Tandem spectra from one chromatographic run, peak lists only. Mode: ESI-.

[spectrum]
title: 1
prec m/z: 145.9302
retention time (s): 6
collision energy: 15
145.890 = 100

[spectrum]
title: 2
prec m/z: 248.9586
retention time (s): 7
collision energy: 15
135.912 = 80
136.925 = 100
147.892 = 39
152.915 = 50
156.905 = 32
163.039 = 68
180.922 = 52
210.850 = 86
223.061 = 64

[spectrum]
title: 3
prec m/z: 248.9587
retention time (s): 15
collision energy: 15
114.152 = 67
116.930 = 44
134.952 = 60
136.932 = 100
142.062 = 40
159.893 = 72
170.892 = 42
183.102 = 60
217.186 = 49

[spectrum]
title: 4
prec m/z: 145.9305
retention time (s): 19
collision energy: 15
89.891 = 100

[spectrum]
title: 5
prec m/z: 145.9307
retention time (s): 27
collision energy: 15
72.424 = 100

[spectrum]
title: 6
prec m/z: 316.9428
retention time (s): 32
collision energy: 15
118.971 = 72
174.907 = 50
209.871 = 93
228.889 = 100
272.878 = 33
280.791 = 37
299.808 = 43
300.269 = 30

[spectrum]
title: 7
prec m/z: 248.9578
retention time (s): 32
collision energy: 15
134.942 = 100
152.917 = 52
207.083 = 67

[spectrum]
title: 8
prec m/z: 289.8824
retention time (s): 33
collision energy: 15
78.958 = 26
137.043 = 24
174.922 = 82
210.872 = 47
226.879 = 37
227.855 = 74
227.860 = 52
227.878 = 22
227.885 = 78
228.889 = 44
243.880 = 34
244.220 = 24
244.885 = 50
245.860 = 100

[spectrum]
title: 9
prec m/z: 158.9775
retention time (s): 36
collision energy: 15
70.999 = 18
114.988 = 100
116.049 = 18
116.988 = 18

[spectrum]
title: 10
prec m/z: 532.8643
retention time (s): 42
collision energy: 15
135.031 = 63
145.064 = 43
154.910 = 40
165.039 = 44
195.053 = 69
196.062 = 41
234.866 = 100
236.867 = 70
242.881 = 45
260.992 = 65
276.850 = 58
296.821 = 39
296.829 = 41
322.846 = 50
368.765 = 43
443.852 = 44
461.742 = 41
510.678 = 43

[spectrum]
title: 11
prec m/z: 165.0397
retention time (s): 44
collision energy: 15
75.010 = 23
152.100 = 46
165.040 = 100

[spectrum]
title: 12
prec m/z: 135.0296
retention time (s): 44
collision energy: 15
54.959 = 100
73.085 = 100
133.137 = 100
135.029 = 75

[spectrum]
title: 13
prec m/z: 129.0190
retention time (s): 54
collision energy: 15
89.023 = 100

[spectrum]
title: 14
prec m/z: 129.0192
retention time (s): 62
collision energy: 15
103.216 = 100

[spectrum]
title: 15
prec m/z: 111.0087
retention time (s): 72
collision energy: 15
62.641 = 100

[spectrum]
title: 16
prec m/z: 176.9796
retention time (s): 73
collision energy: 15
65.005 = 100
89.000 = 31
93.035 = 36
109.041 = 43
119.050 = 57
132.991 = 90
135.914 = 31
136.920 = 26
150.002 = 26

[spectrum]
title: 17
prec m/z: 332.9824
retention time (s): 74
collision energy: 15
65.002 = 6
67.019 = 15
89.002 = 35
96.959 = 4
111.008 = 27
118.945 = 5
119.050 = 4
132.990 = 73
133.994 = 15
151.002 = 5
176.980 = 100
177.984 = 7

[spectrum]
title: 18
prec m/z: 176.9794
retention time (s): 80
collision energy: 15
88.999 = 28
89.002 = 52
136.922 = 100
166.009 = 38

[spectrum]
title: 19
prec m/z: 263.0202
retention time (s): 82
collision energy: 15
77.041 = 8
96.959 = 8
96.969 = 8
114.936 = 9
117.038 = 11
121.030 = 81
122.031 = 17
131.037 = 9
135.046 = 16
136.041 = 7
149.033 = 20
150.031 = 100
153.019 = 13
161.046 = 9
165.055 = 34
183.067 = 10
190.051 = 23
249.072 = 10

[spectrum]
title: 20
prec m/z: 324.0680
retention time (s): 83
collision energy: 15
99.009 = 5
120.045 = 12
134.047 = 19
147.033 = 6
148.040 = 100
149.043 = 16

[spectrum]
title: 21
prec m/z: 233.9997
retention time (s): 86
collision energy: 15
92.050 = 20
95.919 = 25
109.029 = 50
123.034 = 14
123.042 = 22
136.040 = 42
140.009 = 17
152.072 = 100
153.073 = 35
154.074 = 34
154.079 = 15
179.025 = 25
180.982 = 14
190.010 = 15
198.894 = 17
218.845 = 18

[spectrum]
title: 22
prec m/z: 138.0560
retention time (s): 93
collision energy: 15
108.042 = 100
108.046 = 66
120.045 = 70
122.026 = 63
136.016 = 57
138.058 = 87

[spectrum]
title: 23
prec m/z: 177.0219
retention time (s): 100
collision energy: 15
53.962 = 36
69.010 = 24
79.975 = 27
84.016 = 21
99.998 = 96
101.003 = 64
122.022 = 46
126.992 = 21
133.014 = 33
134.024 = 78
135.029 = 31
137.047 = 21
138.029 = 100
161.019 = 40
161.182 = 40
163.047 = 37
164.032 = 32
171.074 = 42

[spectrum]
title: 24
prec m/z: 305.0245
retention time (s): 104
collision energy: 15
67.019 = 18
69.035 = 15
89.000 = 9
95.013 = 37
97.030 = 71
111.008 = 21
121.031 = 8
123.045 = 9
132.991 = 42
135.005 = 12
139.000 = 9
139.005 = 17
141.018 = 33
149.025 = 14
151.000 = 14
163.000 = 100
212.066 = 8
227.092 = 10

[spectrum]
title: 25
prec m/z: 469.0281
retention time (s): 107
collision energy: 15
79.957 = 36
96.961 = 52
111.006 = 45
127.006 = 68
131.037 = 37
131.970 = 56
132.990 = 66
150.091 = 59
174.108 = 46
176.977 = 94
176.983 = 42
190.050 = 55
233.048 = 47
281.979 = 40
309.070 = 42
315.066 = 100
404.033 = 57
425.017 = 35

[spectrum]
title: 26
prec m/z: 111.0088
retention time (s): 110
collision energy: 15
111.008 = 100

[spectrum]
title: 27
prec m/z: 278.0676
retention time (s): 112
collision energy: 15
79.957 = 14
106.981 = 7
124.007 = 65
126.003 = 4
260.058 = 8
278.067 = 100

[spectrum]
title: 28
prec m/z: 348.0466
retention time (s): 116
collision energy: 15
172.050 = 5
184.061 = 9
199.061 = 10
226.072 = 27
226.083 = 11
241.082 = 9
268.092 = 100
269.094 = 13

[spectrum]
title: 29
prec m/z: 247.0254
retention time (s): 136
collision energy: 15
94.073 = 54
95.026 = 49
104.060 = 59
108.020 = 54
121.067 = 82
122.069 = 55
135.033 = 68
136.922 = 34
137.060 = 100
143.060 = 41
147.045 = 38
166.026 = 62
167.037 = 60
167.073 = 66
169.016 = 57
175.112 = 38
189.054 = 41
205.001 = 44

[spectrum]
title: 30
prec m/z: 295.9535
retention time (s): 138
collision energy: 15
77.965 = 61
78.097 = 9
126.014 = 20
128.009 = 14
169.006 = 8
189.973 = 15
204.983 = 83
204.989 = 12
205.987 = 25
206.976 = 9
206.981 = 9
216.985 = 9
231.989 = 8
268.944 = 100
269.945 = 17
270.940 = 50
270.945 = 19
295.952 = 53

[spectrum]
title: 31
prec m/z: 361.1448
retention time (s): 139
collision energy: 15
75.007 = 6
85.027 = 15
95.015 = 6
113.024 = 13
113.030 = 5
119.085 = 4
124.007 = 6
132.045 = 5
145.067 = 4
199.082 = 4
212.001 = 11
272.085 = 8
273.145 = 4
274.049 = 9
301.127 = 4
316.123 = 9
343.130 = 4
361.145 = 100

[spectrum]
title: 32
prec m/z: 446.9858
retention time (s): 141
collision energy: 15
80.965 = 5
132.045 = 6
212.001 = 100
213.004 = 9
213.996 = 4

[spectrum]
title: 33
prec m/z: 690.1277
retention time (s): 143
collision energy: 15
73.027 = 17
79.959 = 16
125.849 = 15
145.063 = 100
146.065 = 17
212.003 = 39
227.126 = 19
253.052 = 28
263.101 = 54
387.198 = 24
405.206 = 20
425.155 = 26
426.158 = 24
427.152 = 17
427.191 = 66
429.205 = 33
462.111 = 18
573.256 = 15

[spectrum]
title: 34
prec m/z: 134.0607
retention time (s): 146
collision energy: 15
50.765 = 18
56.624 = 19
65.947 = 32
67.496 = 17
93.034 = 44
114.286 = 44
134.059 = 100

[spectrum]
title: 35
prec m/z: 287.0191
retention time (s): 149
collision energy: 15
122.037 = 14
161.060 = 5
163.075 = 82
164.078 = 11
207.064 = 100
208.068 = 13
287.020 = 11

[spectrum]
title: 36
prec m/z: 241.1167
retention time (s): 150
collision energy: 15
118.029 = 15
134.060 = 6
147.032 = 39
162.055 = 100
163.057 = 6

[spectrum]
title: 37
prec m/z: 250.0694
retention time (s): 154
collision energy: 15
59.985 = 87
77.041 = 50
108.011 = 35
120.046 = 38
121.027 = 100
132.021 = 33
132.050 = 85
139.005 = 39
150.030 = 70
154.980 = 31
162.054 = 37
162.088 = 35
174.057 = 81
175.042 = 52
176.055 = 33
187.076 = 61
206.078 = 35
210.063 = 46

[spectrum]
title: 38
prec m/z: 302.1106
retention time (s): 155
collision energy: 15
81.030 = 17
110.026 = 23
119.902 = 16
121.026 = 14
123.042 = 13
123.079 = 15
124.007 = 26
145.060 = 30
147.046 = 14
175.036 = 16
207.021 = 15
208.036 = 18
222.113 = 100
223.058 = 25
225.078 = 15
241.812 = 16
284.147 = 19
286.099 = 42

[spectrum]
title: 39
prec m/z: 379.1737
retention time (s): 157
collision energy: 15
96.960 = 2
333.134 = 1
361.163 = 5
362.167 = 1
379.173 = 100

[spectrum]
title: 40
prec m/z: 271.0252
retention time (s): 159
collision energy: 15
93.057 = 6
101.043 = 5
106.044 = 16
107.039 = 6
142.944 = 5
147.080 = 54
148.083 = 12
149.060 = 11
166.059 = 6
172.060 = 5
181.049 = 4
191.070 = 100
192.073 = 23
214.106 = 7
271.026 = 14

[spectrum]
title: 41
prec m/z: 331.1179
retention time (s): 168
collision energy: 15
71.013 = 1
79.956 = 2
95.952 = 1
96.959 = 2
96.962 = 4
106.982 = 2
119.049 = 1
147.083 = 1
152.988 = 1
159.044 = 1
177.129 = 2
181.017 = 2
184.084 = 1
259.303 = 1
301.072 = 12
302.075 = 8
315.085 = 2
331.117 = 100

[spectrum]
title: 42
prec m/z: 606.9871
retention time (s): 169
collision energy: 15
107.050 = 14
187.006 = 100
188.009 = 9
396.997 = 21
398.000 = 5

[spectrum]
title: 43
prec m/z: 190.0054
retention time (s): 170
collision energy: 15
81.953 = 5
107.050 = 100
108.054 = 12
109.056 = 10

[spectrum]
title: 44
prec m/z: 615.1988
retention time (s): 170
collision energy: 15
79.957 = 4
107.050 = 10
187.006 = 100
188.009 = 8
189.003 = 4
377.080 = 5

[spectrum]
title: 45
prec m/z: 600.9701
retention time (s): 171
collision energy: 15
107.050 = 17
187.005 = 78
188.008 = 9
333.008 = 78
334.009 = 15
361.107 = 100
362.110 = 30
412.964 = 23
413.961 = 7
441.062 = 82
442.063 = 23
521.016 = 93
522.018 = 32
523.012 = 15
523.027 = 4
600.961 = 6
600.976 = 13

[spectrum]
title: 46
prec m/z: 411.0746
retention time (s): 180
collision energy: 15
93.034 = 10
107.051 = 11
121.029 = 11
149.048 = 6
150.055 = 100
151.058 = 11
172.041 = 4
187.006 = 33
194.045 = 45
195.048 = 10
198.018 = 13
202.999 = 6
216.026 = 57
217.030 = 8
237.121 = 10
239.001 = 6
345.144 = 4
411.074 = 5

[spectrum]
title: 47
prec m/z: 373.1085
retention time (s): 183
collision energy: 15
84.023 = 15
85.030 = 41
87.007 = 13
113.024 = 43
131.034 = 13
135.087 = 19
137.097 = 75
141.128 = 15
145.063 = 39
153.091 = 100
155.107 = 28
185.086 = 15
197.122 = 12
199.092 = 17
199.098 = 58
237.009 = 15
302.065 = 13
373.113 = 16

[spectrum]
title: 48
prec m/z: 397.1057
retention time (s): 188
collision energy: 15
108.051 = 6
113.023 = 12
139.002 = 7
146.065 = 6
153.092 = 14
177.093 = 11
187.006 = 14
193.051 = 7
203.075 = 8
205.080 = 10
221.078 = 100
222.080 = 14
246.013 = 10
283.154 = 7
294.203 = 6
312.214 = 7
383.129 = 8
383.166 = 6

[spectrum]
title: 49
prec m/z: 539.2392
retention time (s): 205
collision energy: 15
75.009 = 13
89.023 = 6
99.926 = 8
113.021 = 11
130.064 = 11
156.043 = 7
168.025 = 9
174.054 = 7
187.014 = 9
220.095 = 9
267.073 = 8
282.271 = 8
317.205 = 7
335.150 = 10
415.034 = 7
472.176 = 7
500.153 = 10
539.238 = 100

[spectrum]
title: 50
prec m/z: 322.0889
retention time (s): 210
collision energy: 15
106.042 = 17
131.037 = 21
146.061 = 10
213.090 = 100
214.094 = 17
243.101 = 13

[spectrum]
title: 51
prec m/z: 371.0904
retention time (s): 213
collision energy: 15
99.010 = 35
104.010 = 49
109.064 = 27
128.039 = 26
135.044 = 25
138.035 = 40
145.930 = 44
149.094 = 28
173.059 = 40
176.039 = 28
176.914 = 42
197.081 = 29
199.132 = 100
219.064 = 74
219.140 = 42
220.066 = 35
228.019 = 27
234.054 = 25

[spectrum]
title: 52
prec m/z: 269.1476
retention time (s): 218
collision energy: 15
107.046 = 21
127.052 = 53
140.108 = 91
141.091 = 20
141.108 = 24
142.115 = 29
145.062 = 90
163.075 = 24
174.139 = 24
180.138 = 17
191.071 = 25
194.089 = 24
201.114 = 19
207.150 = 100
208.149 = 18
225.154 = 17
238.766 = 19
269.147 = 57

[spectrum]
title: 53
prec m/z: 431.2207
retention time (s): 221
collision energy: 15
95.013 = 9
113.024 = 14
187.134 = 9
213.095 = 15
227.107 = 100
228.110 = 24
253.109 = 6
257.115 = 7
257.122 = 6
257.173 = 8
258.075 = 6
259.096 = 8
284.033 = 6
292.080 = 6
349.078 = 8
387.198 = 58
388.198 = 24
431.219 = 7

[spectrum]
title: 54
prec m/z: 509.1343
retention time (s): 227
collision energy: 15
113.023 = 97
114.934 = 64
142.065 = 50
178.049 = 49
215.118 = 70
221.069 = 49
235.043 = 44
243.078 = 63
248.057 = 63
265.056 = 100
283.031 = 47
289.138 = 53
294.069 = 67
298.006 = 47
363.062 = 56
366.426 = 53
395.076 = 88
444.120 = 44

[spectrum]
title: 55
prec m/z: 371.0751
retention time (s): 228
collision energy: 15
72.992 = 79
87.008 = 88
109.048 = 71
137.062 = 55
171.080 = 59
179.107 = 79
193.039 = 48
196.016 = 48
212.057 = 53
217.085 = 55
229.051 = 48
237.036 = 48
239.047 = 47
252.127 = 66
259.179 = 100
263.090 = 50
292.156 = 48
326.159 = 55

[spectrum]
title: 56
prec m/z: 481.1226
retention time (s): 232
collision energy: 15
147.042 = 8
261.108 = 29
305.096 = 100
306.094 = 8
306.101 = 14
481.122 = 22

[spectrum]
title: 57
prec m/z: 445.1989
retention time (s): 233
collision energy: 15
85.028 = 12
86.060 = 9
113.023 = 12
193.035 = 6
207.174 = 6
214.153 = 5
259.178 = 100
260.181 = 26
269.171 = 57
270.177 = 8
445.201 = 16

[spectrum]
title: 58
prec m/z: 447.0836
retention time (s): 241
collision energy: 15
85.028 = 14
113.023 = 15
116.931 = 6
135.044 = 83
149.059 = 9
175.024 = 8
185.062 = 6
202.098 = 6
204.115 = 11
205.120 = 8
248.102 = 15
271.058 = 14
271.092 = 100
272.095 = 15
273.162 = 6
283.064 = 7
288.016 = 7
391.141 = 6

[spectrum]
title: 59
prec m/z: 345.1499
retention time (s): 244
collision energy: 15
59.015 = 22
95.016 = 10
98.979 = 10
111.045 = 8
127.075 = 8
133.011 = 7
149.986 = 9
165.057 = 9
169.965 = 10
210.079 = 7
237.141 = 10
241.077 = 11
247.092 = 11
277.065 = 16
281.034 = 7
300.103 = 10
327.138 = 14
345.152 = 100

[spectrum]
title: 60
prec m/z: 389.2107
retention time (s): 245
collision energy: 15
80.962 = 35
106.068 = 49
141.126 = 53
142.940 = 43
151.109 = 37
177.017 = 44
189.015 = 44
195.100 = 31
213.144 = 100
225.002 = 38
229.156 = 47
263.074 = 62
263.118 = 56
292.151 = 54
302.027 = 37
302.187 = 51
342.774 = 32
343.117 = 37

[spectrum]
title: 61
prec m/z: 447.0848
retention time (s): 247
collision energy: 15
84.020 = 4
85.029 = 13
99.008 = 8
107.013 = 24
113.024 = 27
119.049 = 34
151.002 = 42
164.011 = 6
165.015 = 4
177.018 = 7
271.058 = 100
272.062 = 25
273.167 = 9
383.165 = 6
401.176 = 57
402.176 = 8
447.080 = 14

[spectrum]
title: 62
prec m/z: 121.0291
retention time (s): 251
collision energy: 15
62.451 = 100

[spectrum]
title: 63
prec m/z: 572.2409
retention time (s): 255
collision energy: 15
96.960 = 11
98.955 = 1
209.044 = 1
209.082 = 1
301.062 = 1
301.069 = 1
316.088 = 4
328.088 = 1
329.096 = 1
330.099 = 1
331.111 = 2
338.064 = 1
400.032 = 1
421.773 = 1
436.441 = 1
447.795 = 1
507.140 = 1
572.241 = 100

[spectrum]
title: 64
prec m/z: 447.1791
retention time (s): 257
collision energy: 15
85.031 = 37
111.080 = 19
129.053 = 23
135.046 = 19
147.912 = 19
149.908 = 24
168.981 = 25
191.141 = 19
209.080 = 46
209.154 = 29
217.176 = 20
220.065 = 23
227.163 = 24
271.154 = 29
273.166 = 43
282.055 = 20
335.995 = 35
447.184 = 100

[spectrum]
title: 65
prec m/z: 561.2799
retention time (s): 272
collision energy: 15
127.051 = 21
145.062 = 18
207.150 = 16
251.138 = 10
269.148 = 100
270.151 = 21
561.281 = 15

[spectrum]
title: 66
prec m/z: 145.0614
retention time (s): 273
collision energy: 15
68.871 = 100

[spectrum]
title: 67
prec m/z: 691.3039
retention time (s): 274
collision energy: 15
345.151 = 100
346.154 = 15

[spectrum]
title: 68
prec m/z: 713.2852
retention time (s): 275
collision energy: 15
345.151 = 100
346.154 = 16
713.285 = 94

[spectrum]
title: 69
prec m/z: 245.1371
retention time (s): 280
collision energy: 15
103.015 = 39
105.022 = 26
111.080 = 28
119.050 = 18
136.089 = 28
163.023 = 18
165.128 = 26
166.129 = 21
175.034 = 23
178.054 = 36
182.854 = 31
183.140 = 35
184.093 = 20
202.152 = 19
203.070 = 20
209.117 = 34
227.129 = 100
245.138 = 53

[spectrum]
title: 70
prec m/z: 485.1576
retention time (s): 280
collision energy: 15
116.929 = 19
137.022 = 26
165.052 = 23
166.024 = 31
170.970 = 24
187.110 = 30
194.046 = 34
202.094 = 37
235.094 = 75
250.119 = 61
251.124 = 23
265.141 = 56
345.007 = 23
345.063 = 20
365.078 = 22
423.728 = 20
425.173 = 100
485.158 = 91

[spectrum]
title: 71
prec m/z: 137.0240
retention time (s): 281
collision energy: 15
93.034 = 100

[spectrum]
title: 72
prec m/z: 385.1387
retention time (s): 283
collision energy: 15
86.061 = 8
207.100 = 6
216.102 = 5
216.178 = 10
225.870 = 5
259.178 = 100
259.216 = 5
260.184 = 17
309.165 = 4
385.144 = 23

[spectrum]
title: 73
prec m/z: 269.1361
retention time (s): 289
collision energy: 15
80.027 = 38
110.043 = 62
127.049 = 100
130.089 = 73
141.092 = 43
147.083 = 48
149.028 = 51
151.112 = 95
163.040 = 38
167.039 = 41
178.061 = 43
181.048 = 38
186.974 = 65
193.087 = 81
201.112 = 92
201.882 = 43
211.170 = 68
269.133 = 84

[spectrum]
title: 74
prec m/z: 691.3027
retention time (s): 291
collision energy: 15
345.150 = 100
346.154 = 15

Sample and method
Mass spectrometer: Waters SYNAPT G2-S
